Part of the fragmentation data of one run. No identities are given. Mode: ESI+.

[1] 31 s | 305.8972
- 107.049 [49]
- 114.037 [71]
- 134.059 [38]
- 151.982 [51]
- 156.104 [54]
- 176.017 [37]
- 188.056 [34]
- 201.124 [100]
- 205.092 [32]
- 244.116 [46]

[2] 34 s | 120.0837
- 91.054 [18]
- 102.046 [14]
- 103.054 [100]
- 104.057 [20]
- 105.057 [3]
- 117.057 [5]
- 118.064 [12]
- 120.081 [14]

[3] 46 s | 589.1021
- 114.002 [27]
- 160.041 [100]
- 217.057 [48]
- 221.056 [31]
- 230.108 [25]
- 309.050 [58]
- 310.064 [25]
- 321.084 [30]
- 349.079 [69]
- 350.089 [26]

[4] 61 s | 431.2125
- 116.070 [5]
- 118.066 [4]
- 144.081 [14]
- 146.059 [26]
- 159.091 [6]
- 188.070 [100]
- 189.074 [11]
- 201.123 [7]
- 203.103 [16]
- 205.097 [22]

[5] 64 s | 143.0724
- 77.873 [8]
- 103.054 [26]
- 104.927 [9]
- 115.054 [100]
- 116.060 [33]
- 117.058 [32]
- 127.037 [9]
- 128.058 [10]
- 140.052 [10]
- 143.072 [65]

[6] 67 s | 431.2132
- 144.077 [12]
- 146.059 [39]
- 188.070 [86]
- 189.076 [23]
- 201.122 [50]
- 202.128 [14]
- 203.102 [100]
- 204.102 [15]
- 205.095 [26]
- 229.154 [20]

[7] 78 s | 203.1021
- 91.055 [22]
- 115.053 [22]
- 117.056 [22]
- 118.064 [100]
- 130.065 [26]
- 132.080 [30]
- 142.065 [27]
- 143.073 [69]
- 144.081 [32]
- 146.060 [57]

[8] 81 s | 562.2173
- 104.051 [28]
- 141.163 [13]
- 187.108 [100]
- 188.106 [13]
- 201.121 [18]
- 217.076 [24]
- 218.082 [14]
- 245.074 [39]
- 246.080 [15]
- 318.152 [14]

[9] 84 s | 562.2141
- 187.106 [100]
- 203.096 [14]
- 217.081 [37]
- 245.075 [45]
- 246.078 [19]
- 279.141 [11]
- 284.165 [12]
- 318.143 [14]
- 386.148 [14]
- 406.113 [11]

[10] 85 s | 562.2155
- 88.967 [9]
- 120.085 [16]
- 187.107 [100]
- 188.106 [10]
- 199.071 [12]
- 217.079 [31]
- 245.077 [27]
- 246.070 [12]
- 255.087 [9]
- 318.151 [10]

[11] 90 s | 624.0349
- 393.970 [5]
- 477.988 [6]
- 540.004 [14]
- 558.017 [6]
- 622.029 [100]

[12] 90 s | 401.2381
- 135.078 [13]
- 142.118 [15]
- 166.032 [22]
- 177.059 [12]
- 187.107 [100]
- 187.142 [61]
- 188.110 [23]
- 208.040 [14]
- 209.045 [13]
- 229.150 [13]

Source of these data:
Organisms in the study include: Homo sapiens, Rattus norvegicus
Acquired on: maXis
Preparation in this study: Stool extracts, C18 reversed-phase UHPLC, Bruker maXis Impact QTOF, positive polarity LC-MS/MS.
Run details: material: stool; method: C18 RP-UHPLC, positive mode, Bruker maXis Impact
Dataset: Global Stool Dataset - C18-LC-MS/MS Positive polarity
Keywords: Stool
